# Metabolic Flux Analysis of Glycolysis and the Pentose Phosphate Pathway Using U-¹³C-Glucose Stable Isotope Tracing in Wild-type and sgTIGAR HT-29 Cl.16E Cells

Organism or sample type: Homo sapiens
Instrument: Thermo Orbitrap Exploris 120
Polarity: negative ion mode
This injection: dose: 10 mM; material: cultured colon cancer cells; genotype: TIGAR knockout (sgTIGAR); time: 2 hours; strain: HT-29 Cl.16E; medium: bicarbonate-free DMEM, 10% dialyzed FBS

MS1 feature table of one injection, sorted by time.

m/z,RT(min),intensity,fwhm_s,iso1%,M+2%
283.029,4.95,1.7e5,21,-,-
134.895,4.96,3.7e5,2,-,-
168.025,4.97,2.2e5,1,-,-
143.991,4.97,7.4e5,2,-,-
112.052,4.97,4.5e5,4,-,-
116.972,4.97,3.7e5,2,-,-
134.895,4.98,3.5e5,2,-,-
168.989,4.99,2.6e5,9,-,-
168.025,5.00,1.2e6,2,3,6
154.062,5.00,7.2e5,2,-,-
374.083,5.00,5.6e5,3,-,-
314.062,5.00,4.1e5,3,-,-
286.060,5.00,3.8e5,3,12,-
456.087,5.01,2.0e5,2,-,-
478.068,5.01,2.0e5,3,-,-
166.018,5.01,1.7e5,3,19,-
195.051,5.02,3.1e5,2,-,-
378.098,5.03,1.8e5,3,18,16
143.991,5.03,7.3e5,4,-,-
201.026,5.04,1.3e6,12,-,-
103.004,5.04,5.4e5,2,5,-
78.959,5.04,2.7e5,11,-,-
116.973,5.05,3.7e5,6,-,-
130.087,5.06,2.8e5,3,-,-
116.972,5.08,3.6e5,2,-,-
168.989,5.08,2.5e5,1,-,-
265.033,5.08,1.8e5,3,-,-
194.906,5.09,9.0e5,17,-,-
112.052,5.09,4.6e5,4,-,-
114.056,5.09,3.7e5,4,-,-
158.046,5.10,3.3e5,1,-,-
400.037,5.10,3.0e5,4,-,-
624.064,5.10,2.1e5,4,-,-
114.056,5.11,7.7e5,1,-,-
542.061,5.11,3.5e5,4,18,-
779.099,5.11,2.2e5,3,-,-
185.057,5.11,7.9e5,2,8,-
102.056,5.11,3.4e5,6,-,-
187.063,5.11,2.7e5,2,21,25
167.046,5.11,2.7e5,2,-,-
189.079,5.11,2.3e5,1,-,-
134.047,5.11,2.2e5,13,-,-
78.959,5.12,1.2e6,3,-,-
533.089,5.12,9.9e5,3,21,-
112.052,5.12,4.5e5,1,-,-
313.135,5.12,4.3e5,2,7,-
697.096,5.12,4.2e5,3,20,-
852.130,5.12,3.0e5,2,33,-
528.191,5.12,2.3e5,1,-,-
78.958,5.12,2.2e5,2,-,-
555.071,5.12,2.1e5,3,-,-
773.102,5.12,1.8e5,2,-,-
688.124,5.12,1.6e6,2,18,7
152.996,5.12,1.6e6,2,4,-
925.162,5.12,6.2e5,2,37,-
313.974,5.12,5.2e5,2,13,-
429.104,5.12,4.1e5,2,13,-
903.181,5.12,4.0e5,2,24,-
666.143,5.12,4.0e5,2,18,-
130.087,5.12,3.9e5,6,9,-
473.068,5.12,3.2e5,2,-,-
215.046,5.12,3.2e5,2,14,-
168.989,5.12,3.2e5,5,-,-
556.165,5.12,2.8e5,3,27,-
382.121,5.12,2.7e5,2,-,-
536.064,5.12,2.4e5,3,-,-
704.098,5.12,2.1e5,2,-,-
165.040,5.12,1.9e5,5,-,-
759.244,5.13,1.5e6,2,31,10
202.079,5.13,9.0e5,3,17,-
201.071,5.13,5.4e5,4,-,-
203.087,5.13,5.2e5,2,-,-
770.127,5.13,4.9e5,2,24,-
467.060,5.13,3.1e5,2,20,-
236.031,5.13,2.8e5,3,-,-
934.134,5.13,1.9e5,2,25,-
631.067,5.13,1.7e5,3,-,-
615.092,5.13,6.5e5,3,-,-
195.051,5.13,6.2e5,5,10,-
378.055,5.13,5.2e5,4,-,-
112.052,5.13,4.4e5,4,-,-
272.007,5.13,3.6e5,3,-,-
435.173,5.13,2.5e5,2,-,-
568.205,5.13,1.2e6,3,8,5
74.025,5.13,2.9e5,1,-,-
443.141,5.13,1.9e5,3,18,-
154.062,5.14,9.3e5,2,-,-
607.184,5.14,7.2e5,2,29,7
460.058,5.14,4.5e5,4,12,-
201.025,5.14,1.7e6,8,-,-
389.126,5.14,1.9e5,3,-,-
416.145,5.15,7.6e5,3,-,-
116.972,5.15,2.7e5,1,-,-
142.020,5.16,2.4e5,8,-,-
134.895,5.16,4.0e5,7,-,-
387.026,5.18,4.7e5,6,-,-
78.959,5.18,4.0e5,1,-,-
469.029,5.18,3.1e5,5,15,-
574.994,5.18,2.4e5,5,14,-
551.032,5.18,2.4e5,5,-,-
656.997,5.18,2.0e5,5,-,-
410.987,5.18,2.8e5,5,13,-
345.015,5.18,2.0e5,5,-,-
223.020,5.19,4.2e5,6,8,-
89.024,5.19,2.6e5,3,-,-
447.034,5.19,2.1e5,13,26,-
305.023,5.19,6.7e5,6,10,-
134.895,5.20,4.3e5,1,-,-
201.026,5.20,1.6e6,10,-,-
143.991,5.20,7.1e5,2,-,-
116.973,5.20,3.4e5,5,-,-
102.056,5.21,2.3e5,5,-,-
492.991,5.21,1.8e5,5,-,-
116.929,5.21,8.6e5,13,-,-
195.906,5.22,1.7e5,10,-,-
194.906,5.23,1.0e6,12,-,-
119.947,5.23,1.8e5,11,-,-
112.052,5.23,4.4e5,1,-,-
346.056,5.23,1.3e6,3,16,-
351.073,5.23,5.0e5,3,26,7
134.047,5.23,2.5e5,2,14,-
78.959,5.24,1.3e6,2,-,-
442.017,5.24,2.7e5,21,-,-
271.473,5.24,3.2e5,18,-,-
344.032,5.24,3.0e5,3,14,15
366.014,5.24,2.3e5,3,-,-
216.981,5.24,1.9e5,2,-,-
288.066,5.25,1.3e6,2,13,15
521.983,5.25,9.6e5,24,15,-
432.043,5.25,7.9e5,4,17,20
161.046,5.25,7.7e5,1,-,-
195.051,5.25,5.6e5,5,9,12
134.895,5.25,5.0e5,3,-,-
133.014,5.25,4.7e5,4,-,-
307.074,5.25,4.5e5,2,-,-
110.985,5.25,3.2e5,3,-,-
143.046,5.25,3.2e5,2,-,-
463.986,5.25,2.5e5,19,-,-
723.070,5.25,2.0e5,3,37,-
350.040,5.25,1.3e6,4,12,15
635.142,5.25,1.2e6,2,26,-
310.090,5.25,8.9e5,2,35,8
657.125,5.25,8.2e5,2,23,-
254.078,5.25,7.7e5,2,14,12
679.106,5.25,7.5e5,2,27,-
514.047,5.25,4.8e5,5,-,-
701.088,5.25,4.4e5,2,29,30
637.150,5.25,4.1e5,2,27,19
527.000,5.25,3.9e5,22,-,-
310.079,5.25,3.6e5,2,13,14
160.007,5.25,3.0e5,2,-,-
681.114,5.25,2.6e5,2,28,25
74.025,5.25,2.4e5,6,-,-
177.034,5.25,2.3e5,2,-,-
413.036,5.25,1.9e5,3,-,-
406.002,5.25,1.9e5,2,-,-
695.080,5.25,1.7e5,2,-,-
154.062,5.26,7.7e5,2,12,-
203.087,5.26,3.0e5,3,-,-
448.017,5.26,2.7e5,4,-,-
659.133,5.26,2.6e5,2,27,22
382.122,5.26,4.5e5,2,-,-
267.072,5.26,4.2e5,3,-,-
99.045,5.26,4.0e5,2,11,-
410.062,5.26,2.2e5,3,16,15
161.046,5.27,1.3e6,2,7,10
89.024,5.27,2.8e5,3,-,-
596.050,5.27,2.8e5,5,-,-
101.024,5.27,1.9e5,2,-,-
664.118,5.28,7.7e5,2,24,-
669.135,5.28,2.7e5,3,20,-
134.895,5.28,3.7e5,3,-,-
203.023,5.28,2.4e5,30,-,-
686.100,5.28,1.8e5,3,25,-
143.991,5.29,5.0e5,4,-,-
469.029,5.30,1.9e5,4,-,-
146.966,5.30,1.6e6,4,-,-
112.052,5.31,4.2e5,2,-,-
74.025,5.31,2.0e5,1,-,-
154.062,5.32,8.5e5,4,-,-
89.024,5.32,3.0e5,3,-,-
321.130,5.32,3.1e5,4,-,-
134.047,5.32,2.8e5,5,-,-
644.039,5.32,5.8e5,2,20,-
724.076,5.32,3.6e5,2,32,-
806.080,5.32,2.8e5,2,29,-
747.079,5.32,2.1e5,2,22,-
726.043,5.32,1.8e5,2,28,-
649.056,5.32,1.8e5,2,-,-
684.084,5.33,1.2e6,2,24,7
562.036,5.33,1.1e6,2,18,-
744.105,5.33,6.7e5,2,27,7
689.101,5.33,3.2e5,2,21,-
567.053,5.33,3.1e5,2,-,-
115.004,5.33,2.9e5,2,-,-
191.020,5.33,2.0e5,1,-,-
749.122,5.33,1.9e5,2,-,-
672.136,5.33,5.6e5,3,34,11
130.042,5.33,5.3e5,1,-,-
150.059,5.33,4.5e5,1,-,-
73.567,5.33,3.9e5,2,-,-
103.059,5.33,3.5e5,1,-,-
544.067,5.33,2.7e5,3,-,-
231.023,5.34,1.3e6,1,-,-
550.087,5.34,1.1e6,2,21,-
134.047,5.34,5.2e5,6,9,-
134.895,5.34,5.2e5,1,-,-
112.052,5.34,4.9e5,7,-,-
193.026,5.34,4.8e5,1,-,-
250.031,5.34,4.4e5,2,-,-
233.030,5.34,4.0e5,1,-,-
136.892,5.34,1.7e5,14,-,-
252.038,5.34,1.7e5,1,-,-
151.062,5.34,6.7e5,1,-,-
170.034,5.34,6.1e5,1,-,-
185.977,5.34,3.6e5,1,-,-
641.091,5.34,2.0e5,38,-,-
836.154,5.35,5.1e5,2,-,-
858.136,5.35,3.4e5,2,41,32
136.024,5.35,1.7e5,6,-,-
104.063,5.35,1.4e6,1,-,-
105.066,5.35,1.1e6,1,-,-
314.119,5.35,1.1e6,2,-,-
853.119,5.35,9.5e5,2,34,42
195.051,5.35,8.5e5,5,-,-
245.971,5.35,8.2e5,3,-,-
421.158,5.35,4.2e5,2,-,-
316.126,5.35,3.2e5,2,-,-
296.108,5.35,2.7e5,1,-,-
194.997,5.35,2.1e5,3,-,-
203.020,5.35,1.9e5,3,-,-
181.976,5.35,1.8e5,2,-,-
831.137,5.36,1.6e6,2,32,34
133.014,5.36,1.5e6,3,-,-
809.155,5.36,7.7e5,2,30,39
231.099,5.36,7.0e5,2,-,-
192.023,5.36,6.3e5,5,-,-
528.080,5.36,5.6e5,2,-,-
340.073,5.36,5.4e5,1,-,-
247.978,5.36,3.6e5,3,-,-
308.099,5.36,3.1e5,3,-,-
116.025,5.36,3.0e5,3,-,-
355.044,5.36,2.8e5,2,-,-
114.019,5.36,2.7e5,2,-,-
1022.153,5.36,2.6e5,2,-,-
377.025,5.36,2.4e5,2,-,-
165.040,5.36,2.4e5,5,-,-
814.171,5.36,2.4e5,2,-,-
98.025,5.36,1.7e5,4,-,-
359.045,5.36,1.7e6,2,13,-
361.052,5.36,1.1e6,2,26,-
170.035,5.36,9.4e5,2,19,25
196.036,5.36,9.3e5,5,-,-
185.977,5.36,7.7e5,2,-,-
320.098,5.36,6.6e5,2,-,-
530.087,5.36,6.6e5,2,-,-
353.037,5.36,4.9e5,2,-,-
321.101,5.36,3.3e5,2,-,-
552.068,5.36,3.0e5,2,-,-
265.148,5.36,3.0e5,2,-,-
532.094,5.36,2.8e5,2,-,-
186.981,5.36,2.6e5,2,-,-
215.961,5.36,2.0e5,1,-,-
319.094,5.37,1.8e6,2,-,-
200.986,5.37,1.6e6,2,16,-
201.071,5.37,1.3e6,4,14,13
197.040,5.37,7.1e5,5,-,-
147.043,5.37,6.8e5,2,-,-
106.069,5.37,6.5e5,2,-,-
375.019,5.37,4.5e5,2,-,-
644.244,5.37,4.4e5,2,-,-
85.029,5.37,4.2e5,2,-,-
363.058,5.37,3.6e5,2,-,-
227.961,5.37,3.5e5,2,-,-
100.040,5.37,3.2e5,3,-,-
331.055,5.37,3.1e5,2,-,-
382.121,5.37,2.9e5,2,-,-
184.971,5.37,2.8e5,2,-,-
74.025,5.37,2.6e5,12,-,-
543.953,5.37,2.4e5,3,-,-
199.056,5.37,2.3e5,4,-,-
156.997,5.37,2.1e5,3,-,-
139.981,5.37,2.0e5,2,-,-
188.002,5.37,2.0e5,2,-,-
84.045,5.37,1.8e5,2,-,-
266.005,5.37,1.8e5,2,-,-
339.070,5.37,1.7e6,2,-,-
133.052,5.37,8.5e5,2,-,-
173.009,5.37,7.4e5,2,-,-
165.960,5.37,6.2e5,3,-,-
442.073,5.37,5.7e5,2,-,-
341.076,5.37,5.6e5,2,38,-
129.019,5.37,4.7e5,3,-,-
647.254,5.37,3.5e5,2,-,-
184.974,5.37,2.6e5,2,-,-
175.016,5.37,2.2e5,4,-,-
451.096,5.37,2.0e5,2,-,-
136.043,5.37,1.6e6,1,11,-
379.136,5.37,4.7e5,2,-,-
464.055,5.37,3.7e5,2,-,-
306.082,5.37,3.4e5,2,-,-
514.064,5.37,2.5e5,2,-,-
228.036,5.37,2.4e5,2,-,-
606.983,5.37,2.2e5,2,-,-
92.034,5.37,1.9e5,3,-,-
307.085,5.37,1.7e5,2,-,-
323.047,5.38,1.3e6,2,-,-
345.029,5.38,8.8e5,2,27,-
304.075,5.38,8.3e5,2,-,-
218.067,5.38,7.0e5,2,-,-
347.036,5.38,6.3e5,2,-,-
305.079,5.38,5.6e5,2,-,-
204.051,5.38,4.6e5,2,-,-
78.959,5.38,4.2e5,3,-,-
174.988,5.38,2.6e5,4,-,-
516.071,5.38,2.4e5,1,-,-
361.003,5.38,2.3e5,2,-,-
817.121,5.38,2.1e5,2,-,-
118.014,5.38,1.4e6,1,-,-
195.033,5.38,1.0e6,5,-,-
325.054,5.38,7.7e5,2,-,-
113.016,5.38,6.4e5,5,-,-
221.077,5.38,4.7e5,3,-,-
326.057,5.38,3.2e5,1,-,-
500.049,5.38,2.9e5,1,-,-
543.965,5.38,2.9e5,5,-,-
810.125,5.38,2.5e5,4,-,-
158.939,5.38,2.4e5,6,-,-
502.055,5.38,2.3e5,2,-,-
203.087,5.39,1.5e6,4,-,-
115.921,5.39,7.6e5,3,-,-
404.559,5.39,6.5e5,3,27,-
428.057,5.39,6.1e5,2,-,-
133.027,5.39,5.7e5,2,-,-
73.021,5.39,5.0e5,2,-,-
372.963,5.39,4.4e5,2,-,-
72.009,5.39,4.4e5,3,-,-
117.030,5.39,4.3e5,3,-,-
119.017,5.39,4.0e5,2,-,-
330.077,5.39,3.3e5,3,-,-
450.040,5.39,2.7e5,2,-,-
327.061,5.39,2.7e5,2,-,-
605.059,5.39,2.0e5,2,-,-
248.969,5.39,2.0e5,2,-,-
189.004,5.39,2.0e5,3,-,-
74.024,5.39,1.8e5,4,-,-
312.042,5.39,6.4e5,2,-,-
72.017,5.39,5.1e5,3,-,-
130.087,5.39,3.6e5,19,-,-
325.006,5.39,3.4e5,1,-,-
87.009,5.39,3.4e5,5,-,-
332.017,5.39,3.0e5,2,-,-
510.022,5.39,2.6e5,2,-,-
343.019,5.39,2.2e5,1,-,-
321.985,5.39,2.0e5,1,-,-
214.021,5.39,2.0e5,4,-,-
333.020,5.40,1.1e6,2,-,-
291.063,5.40,1.1e6,3,-,-
311.038,5.40,1.0e6,2,-,-
112.012,5.40,6.5e5,5,-,-
334.024,5.40,5.6e5,3,-,-
292.067,5.40,5.4e5,2,-,-
346.987,5.40,4.4e5,2,-,-
154.999,5.40,3.2e5,2,-,-
403.556,5.40,3.1e5,3,35,-
508.015,5.40,2.8e5,3,38,-
70.030,5.40,2.8e5,2,-,-
293.070,5.40,2.5e5,2,-,-
144.979,5.40,2.5e5,2,-,-
641.054,5.40,2.5e5,3,-,-
490.046,5.40,1.9e5,2,-,-
125.965,5.40,6.1e5,3,-,-
486.033,5.40,5.6e5,2,27,-
313.045,5.40,3.1e5,2,-,-
489.043,5.40,3.0e5,2,-,-
335.027,5.40,2.9e5,2,-,-
665.041,5.40,2.9e5,2,51,62
348.994,5.40,2.5e5,2,-,-
444.077,5.40,2.5e5,3,-,-
511.025,5.40,2.0e5,1,-,-
273.971,5.40,1.8e5,3,-,-
331.014,5.41,1.8e6,3,-,-
488.040,5.41,4.5e5,2,-,-
194.030,5.41,4.3e5,5,-,-
284.054,5.41,2.7e5,2,-,-
99.926,5.41,2.6e5,6,-,-
307.115,5.41,1.1e6,3,11,-
265.033,5.41,6.0e5,3,-,-
143.976,5.41,5.1e5,3,-,-
231.955,5.41,2.9e5,3,-,-
663.034,5.41,2.5e5,2,-,-
126.969,5.41,2.5e5,2,-,-
84.939,5.41,2.2e5,4,-,-
643.060,5.41,2.1e5,2,-,-
294.993,5.41,1.9e5,4,-,-
259.013,5.41,2.1e5,2,-,-
272.054,5.41,1.9e5,2,-,-
154.012,5.42,5.0e5,4,-,-
219.014,5.42,2.5e5,1,-,-
323.029,5.42,5.5e5,3,14,-
